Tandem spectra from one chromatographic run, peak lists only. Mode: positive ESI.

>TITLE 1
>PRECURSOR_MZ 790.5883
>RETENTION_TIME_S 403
98.9837 | 0.05
125.0002 | 0.04
133.0866 | 0.13
146.9829 | 0.05
175.0996 | 0.07
177.1083 | 0.06
178.1057 | 0.04
184.0727 | 1.00
291.9810 | 0.07
473.1047 | 0.05
519.2614 | 0.05
542.4844 | 0.07
591.3699 | 0.06
643.9956 | 0.04
649.5222 | 0.14
666.4737 | 0.05
725.5469 | 0.05
790.5775 | 0.05

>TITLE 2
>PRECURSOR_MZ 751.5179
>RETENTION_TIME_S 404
172.9610 | 0.02
184.0738 | 0.14
186.0759 | 0.02
204.0846 | 0.02
331.9597 | 0.02
386.2858 | 0.02
542.4885 | 0.02
592.4533 | 0.02
725.5530 | 0.02
751.5173 | 1.00

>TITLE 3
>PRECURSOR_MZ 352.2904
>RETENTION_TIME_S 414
125.0000 | 0.05
184.0738 | 1.00
185.0774 | 0.07
264.2691 | 0.67
265.2714 | 0.10

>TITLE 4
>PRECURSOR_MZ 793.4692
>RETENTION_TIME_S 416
184.0734 | 1.00
185.0818 | 0.09
264.2732 | 0.09
293.9809 | 0.08
537.2820 | 0.08
542.4840 | 0.15
666.4895 | 0.11
716.3784 | 0.11
717.3846 | 0.07
726.5738 | 0.09
775.4457 | 0.06
793.4797 | 0.19

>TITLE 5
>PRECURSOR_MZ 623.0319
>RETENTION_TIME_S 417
269.9328 | 0.04
289.9435 | 0.07
290.9268 | 0.04
291.9404 | 0.05
329.9589 | 0.04
331.9543 | 0.13
333.9491 | 0.04
351.9593 | 0.09
352.9428 | 0.04
353.9576 | 0.06
373.9633 | 0.04
393.9704 | 0.23
395.9693 | 0.04
413.9772 | 0.16
415.9725 | 0.13
455.9874 | 0.24
457.9821 | 0.06
475.9926 | 0.25
476.9975 | 0.04
477.9883 | 0.43
478.9888 | 0.05
540.0063 | 1.00
541.0067 | 0.11
558.0172 | 0.36
559.0238 | 0.04
623.0322 | 1.00

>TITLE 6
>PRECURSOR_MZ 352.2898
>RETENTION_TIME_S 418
125.0020 | 0.06
184.0729 | 1.00
185.0788 | 0.07
264.2681 | 0.63
265.2724 | 0.10

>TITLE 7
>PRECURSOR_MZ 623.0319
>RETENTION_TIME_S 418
289.9419 | 0.06
331.9536 | 0.13
351.9608 | 0.07
353.9553 | 0.04
393.9699 | 0.24
413.9767 | 0.14
415.9722 | 0.14
455.9888 | 0.19
457.9825 | 0.06
475.9936 | 0.18
477.9892 | 0.36
540.0060 | 1.00
541.0110 | 0.10
558.0154 | 0.27
623.0316 | 0.92

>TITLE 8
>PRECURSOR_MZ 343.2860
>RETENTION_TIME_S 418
125.0011 | 0.08
184.0735 | 1.00
185.0752 | 0.06
256.2607 | 0.08
264.2697 | 0.68
265.2712 | 0.19

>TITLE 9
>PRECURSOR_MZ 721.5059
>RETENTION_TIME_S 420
146.9828 | 0.04
177.1111 | 0.03
184.0712 | 0.22
190.1742 | 0.01
270.1657 | 0.02
311.1571 | 0.01
502.4986 | 0.02
520.5059 | 0.02
542.4916 | 0.30
666.3729 | 0.02
666.4812 | 0.18
721.5063 | 1.00

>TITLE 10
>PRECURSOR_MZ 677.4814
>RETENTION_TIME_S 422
99.0471 | 0.01
124.9973 | 0.01
135.9762 | 0.01
184.0727 | 0.14
271.0121 | 0.01
367.1957 | 0.01
677.4802 | 1.00

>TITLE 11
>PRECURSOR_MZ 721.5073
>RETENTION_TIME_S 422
146.9849 | 0.14
177.1113 | 0.03
184.0745 | 0.27
201.1134 | 0.03
244.2212 | 0.03
274.8866 | 0.03
392.1111 | 0.03
397.2035 | 0.03
502.4966 | 0.04
512.4653 | 0.04
542.4897 | 0.36
666.4830 | 0.37
721.5057 | 1.00

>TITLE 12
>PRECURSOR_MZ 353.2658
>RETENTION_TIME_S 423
125.0001 | 0.16
184.0734 | 1.00
185.0767 | 0.11
264.2687 | 0.51
265.2706 | 0.12

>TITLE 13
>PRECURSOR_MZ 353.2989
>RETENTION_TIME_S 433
125.0013 | 0.05
184.0733 | 1.00
185.0760 | 0.06
264.2683 | 0.44
265.2722 | 0.12

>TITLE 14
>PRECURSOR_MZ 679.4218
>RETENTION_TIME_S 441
184.0738 | 0.28
185.0794 | 0.04
370.2454 | 0.04
473.2374 | 0.04
679.4169 | 1.00

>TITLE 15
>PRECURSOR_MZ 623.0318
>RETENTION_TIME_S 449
289.9434 | 0.08
290.9265 | 0.05
331.9544 | 0.08
351.9608 | 0.11
393.9702 | 0.22
413.9767 | 0.17
415.9732 | 0.13
455.9867 | 0.19
457.9870 | 0.04
475.9954 | 0.22
477.9888 | 0.39
478.9872 | 0.06
540.0067 | 1.00
541.0084 | 0.12
558.0159 | 0.35
559.0189 | 0.05
623.0315 | 0.93

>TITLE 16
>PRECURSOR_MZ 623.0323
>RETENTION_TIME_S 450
287.9485 | 0.05
289.9447 | 0.07
290.9275 | 0.05
331.9557 | 0.11
333.9487 | 0.06
351.9617 | 0.08
353.9561 | 0.05
373.9651 | 0.05
393.9698 | 0.23
413.9771 | 0.17
415.9730 | 0.13
455.9876 | 0.22
457.9839 | 0.10
475.9945 | 0.25
477.9889 | 0.39
478.9918 | 0.04
540.0066 | 1.00
541.0106 | 0.13
558.0173 | 0.30
623.0335 | 0.87

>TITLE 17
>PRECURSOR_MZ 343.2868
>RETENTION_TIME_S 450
184.0743 | 1.00
185.0806 | 0.08
240.2345 | 0.05
256.2659 | 0.04
264.2699 | 0.58
265.2741 | 0.11

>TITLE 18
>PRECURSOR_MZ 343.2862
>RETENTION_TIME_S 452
125.0013 | 0.11
184.0733 | 1.00
185.0764 | 0.07
264.2673 | 0.61
265.2735 | 0.08

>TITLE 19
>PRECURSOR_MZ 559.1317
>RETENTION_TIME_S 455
208.0340 | 0.02
223.0656 | 0.04
224.0638 | 0.06
225.0441 | 0.12
226.0494 | 0.05
227.0415 | 0.04
228.0369 | 0.05
228.0614 | 0.03
270.9825 | 0.02
278.2385 | 0.02
285.0105 | 0.06
287.0067 | 0.06
288.0164 | 0.04
299.0578 | 0.09
301.0603 | 0.14
304.0654 | 0.02
355.0721 | 0.06
357.0735 | 0.10
358.0693 | 0.12
375.0863 | 0.04
557.4042 | 0.03
559.1342 | 1.00

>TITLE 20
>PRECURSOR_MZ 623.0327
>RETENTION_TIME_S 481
269.9370 | 0.04
289.9437 | 0.07
290.9281 | 0.05
291.9383 | 0.05
329.9587 | 0.05
331.9550 | 0.12
333.9504 | 0.04
351.9594 | 0.11
353.9550 | 0.04
373.9641 | 0.04
393.9697 | 0.21
413.9757 | 0.14
415.9731 | 0.16
455.9882 | 0.20
457.9803 | 0.05
475.9930 | 0.21
477.9890 | 0.34
478.9889 | 0.05
540.0060 | 1.00
541.0085 | 0.10
558.0186 | 0.33
559.0201 | 0.04
623.0314 | 0.93

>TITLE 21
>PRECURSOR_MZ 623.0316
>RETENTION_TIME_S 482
289.9426 | 0.08
290.9283 | 0.06
291.9391 | 0.04
329.9579 | 0.04
331.9542 | 0.12
351.9607 | 0.08
352.9469 | 0.05
353.9567 | 0.08
391.9772 | 0.04
393.9716 | 0.25
395.9656 | 0.06
413.9763 | 0.17
415.9724 | 0.13
455.9872 | 0.23
457.9825 | 0.10
475.9942 | 0.25
477.9895 | 0.38
540.0066 | 1.00
541.0099 | 0.11
558.0165 | 0.35
559.0173 | 0.04
623.0331 | 0.99

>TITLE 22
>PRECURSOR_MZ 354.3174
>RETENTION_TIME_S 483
125.0005 | 0.11
184.0729 | 1.00
185.0778 | 0.06
264.2674 | 0.26

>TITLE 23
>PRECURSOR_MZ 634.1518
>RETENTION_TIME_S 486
184.0817 | 0.06
223.0609 | 0.12
225.0375 | 0.12
225.0635 | 0.12
227.0412 | 0.07
287.0013 | 0.15
288.0004 | 0.07
293.1743 | 0.06
299.0605 | 0.11
301.0615 | 0.13
304.0203 | 0.07
356.0716 | 0.12
357.0725 | 0.15
358.0651 | 0.10
359.0932 | 0.06
360.0252 | 0.07
361.0258 | 0.06
362.0244 | 0.08
374.1065 | 0.07
634.1481 | 1.00

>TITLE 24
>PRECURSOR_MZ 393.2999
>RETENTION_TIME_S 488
121.0297 | 0.04
149.0235 | 1.00
150.0274 | 0.12
167.0340 | 0.06
184.0738 | 0.15
393.3005 | 0.10

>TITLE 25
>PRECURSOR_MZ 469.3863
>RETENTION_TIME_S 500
212.2360 | 0.11
233.0794 | 0.05
469.3841 | 1.00

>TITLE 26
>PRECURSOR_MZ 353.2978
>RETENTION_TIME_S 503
124.9983 | 0.06
184.0724 | 1.00
185.0764 | 0.11
256.2660 | 0.04
264.2668 | 0.58
265.2747 | 0.12

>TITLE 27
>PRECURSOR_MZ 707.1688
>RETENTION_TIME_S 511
184.0732 | 1.00
185.0761 | 0.08
355.0699 | 0.05
707.1696 | 0.22

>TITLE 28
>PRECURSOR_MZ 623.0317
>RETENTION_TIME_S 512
269.9377 | 0.05
287.9471 | 0.05
289.9438 | 0.07
290.9279 | 0.04
291.9395 | 0.05
331.9539 | 0.12
351.9601 | 0.10
353.9554 | 0.05
373.9652 | 0.04
391.9761 | 0.04
393.9706 | 0.22
395.9668 | 0.05
413.9773 | 0.15
415.9704 | 0.15
455.9868 | 0.19
457.9831 | 0.07
475.9940 | 0.25
477.9894 | 0.38
478.9879 | 0.04
540.0067 | 1.00
541.0076 | 0.11
558.0172 | 0.31
623.0316 | 0.92

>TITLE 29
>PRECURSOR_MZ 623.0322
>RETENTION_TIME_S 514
287.9481 | 0.05
289.9442 | 0.07
290.9273 | 0.04
291.9393 | 0.05
331.9532 | 0.10
351.9598 | 0.09
393.9708 | 0.21
413.9764 | 0.14
415.9727 | 0.12
455.9864 | 0.18
457.9843 | 0.06
475.9936 | 0.21
477.9892 | 0.37
540.0060 | 1.00
541.0093 | 0.10
558.0164 | 0.32
559.0176 | 0.04
623.0311 | 0.97

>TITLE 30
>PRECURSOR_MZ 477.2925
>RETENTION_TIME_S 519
123.0425 | 0.05
147.1156 | 0.08
253.0419 | 1.00
254.0462 | 0.11
271.0532 | 0.22
272.0567 | 0.05
309.1044 | 0.40
310.1020 | 0.06
365.1629 | 0.16

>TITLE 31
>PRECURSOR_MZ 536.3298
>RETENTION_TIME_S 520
101.0649 | 0.05
119.0802 | 0.05
177.0114 | 0.05
239.1571 | 0.07
253.0437 | 0.26
271.0532 | 0.06
281.2945 | 0.18
282.2812 | 1.00
283.2820 | 0.14
299.3058 | 0.31
309.1043 | 0.31
310.1065 | 0.12
317.1375 | 0.05
363.1693 | 0.10
365.1672 | 0.33
366.1699 | 0.05
383.1778 | 0.05
478.5354 | 0.05

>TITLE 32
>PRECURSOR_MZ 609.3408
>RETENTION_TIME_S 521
223.0682 | 0.15
224.0593 | 0.09
225.0471 | 0.06
283.2714 | 0.07
296.3339 | 0.05
310.3042 | 0.05
311.2962 | 0.10
326.3465 | 0.05
609.3395 | 1.00

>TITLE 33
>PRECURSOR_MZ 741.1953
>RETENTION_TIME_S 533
149.0434 | 0.09
167.0559 | 0.56
168.0533 | 0.06
184.0727 | 0.07
225.0429 | 0.34
239.0950 | 0.44
240.0929 | 0.09
241.0893 | 0.05
267.0013 | 0.04
281.0512 | 0.17
285.0138 | 0.12
299.0612 | 1.00
300.0637 | 0.37
301.0572 | 0.11
341.0166 | 0.10
343.0066 | 0.05
344.9792 | 0.20
355.0692 | 0.18
356.0651 | 0.05
359.0291 | 0.71
360.0275 | 0.23
361.0247 | 0.13
415.0361 | 0.22
416.0358 | 0.10
429.0862 | 0.07
433.0442 | 0.07
577.5201 | 0.05
603.5261 | 0.06

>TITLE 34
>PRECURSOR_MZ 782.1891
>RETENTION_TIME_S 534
184.0731 | 1.00
782.1912 | 0.10

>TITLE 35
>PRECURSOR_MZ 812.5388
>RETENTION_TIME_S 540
95.0850 | 0.04
184.0735 | 1.00
185.0699 | 0.16
269.2246 | 0.04
627.5327 | 0.19
628.5459 | 0.08
636.6046 | 0.05
791.4839 | 0.04
812.5336 | 0.06

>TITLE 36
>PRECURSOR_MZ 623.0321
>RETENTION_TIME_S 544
289.9427 | 0.06
291.9393 | 0.05
329.9576 | 0.04
331.9552 | 0.11
333.9521 | 0.04
351.9608 | 0.07
353.9552 | 0.04
393.9707 | 0.19
413.9776 | 0.11
415.9727 | 0.12
455.9886 | 0.16
457.9842 | 0.04
475.9934 | 0.23
477.9895 | 0.33
540.0071 | 0.98
541.0105 | 0.11
558.0170 | 0.32
623.0325 | 1.00

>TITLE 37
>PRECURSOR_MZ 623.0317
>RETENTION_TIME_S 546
269.9354 | 0.04
287.9475 | 0.05
289.9441 | 0.05
309.9524 | 0.04
329.9576 | 0.05
331.9554 | 0.11
351.9591 | 0.08
353.9577 | 0.05
393.9709 | 0.23
413.9755 | 0.15
415.9739 | 0.14
455.9882 | 0.20
457.9834 | 0.05
475.9949 | 0.21
477.9905 | 0.37
478.9857 | 0.05
540.0065 | 1.00
541.0079 | 0.13
558.0172 | 0.35
559.0190 | 0.05
623.0333 | 0.98

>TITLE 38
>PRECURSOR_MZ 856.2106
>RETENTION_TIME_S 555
168.0565 | 0.06
184.0737 | 0.06
223.0646 | 0.18
224.0616 | 0.09
225.0503 | 0.06
226.0436 | 0.06
226.0620 | 0.07
285.0101 | 0.07
286.0078 | 0.11
287.0064 | 0.11
297.0795 | 0.05
299.0623 | 0.21
300.0591 | 0.19
301.0620 | 0.25
304.0150 | 0.07
305.0242 | 0.07
355.0697 | 0.46
356.0685 | 0.37
357.0644 | 0.49
358.0675 | 0.13
359.0290 | 0.18
359.0692 | 0.12
360.0257 | 0.13
361.0265 | 0.25
362.0247 | 0.11
363.0253 | 0.05
371.1010 | 0.06
372.1007 | 0.12
373.0932 | 0.13
374.0964 | 0.12
375.0729 | 0.09
429.1009 | 0.05
430.0902 | 0.08
431.0864 | 0.08
432.0805 | 0.08
856.2097 | 1.00

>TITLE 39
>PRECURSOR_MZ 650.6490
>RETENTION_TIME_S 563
207.1016 | 0.06
252.2681 | 0.13
264.2683 | 1.00
265.2726 | 0.25
266.2781 | 0.05
282.2769 | 0.30
283.2842 | 0.09
633.6395 | 0.04

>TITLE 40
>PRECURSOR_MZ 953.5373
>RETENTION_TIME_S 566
107.0477 | 0.06
149.0599 | 0.12
163.1118 | 0.23
205.1210 | 0.12
206.1275 | 0.04
267.1288 | 0.06
415.1740 | 0.21
416.1827 | 0.07
471.2350 | 0.10
527.3030 | 0.05
563.2266 | 1.00
564.2307 | 0.38
565.2343 | 0.09
569.3112 | 0.04
619.2924 | 0.56
620.2944 | 0.30
621.2921 | 0.04
675.3548 | 0.44
676.3593 | 0.22
711.2772 | 0.11
712.2901 | 0.05
729.2974 | 0.14
730.2764 | 0.04
731.4153 | 0.37
732.4121 | 0.23
733.4252 | 0.08

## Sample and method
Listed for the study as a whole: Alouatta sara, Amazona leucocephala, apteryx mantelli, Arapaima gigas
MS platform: maXis
Sample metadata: material: gall bladder; extract: methanol (100%); order: perciformes; method: positive ESI, C18, maXis qTOF
Dataset: BileAcid - AnimalExtracts 88 positive
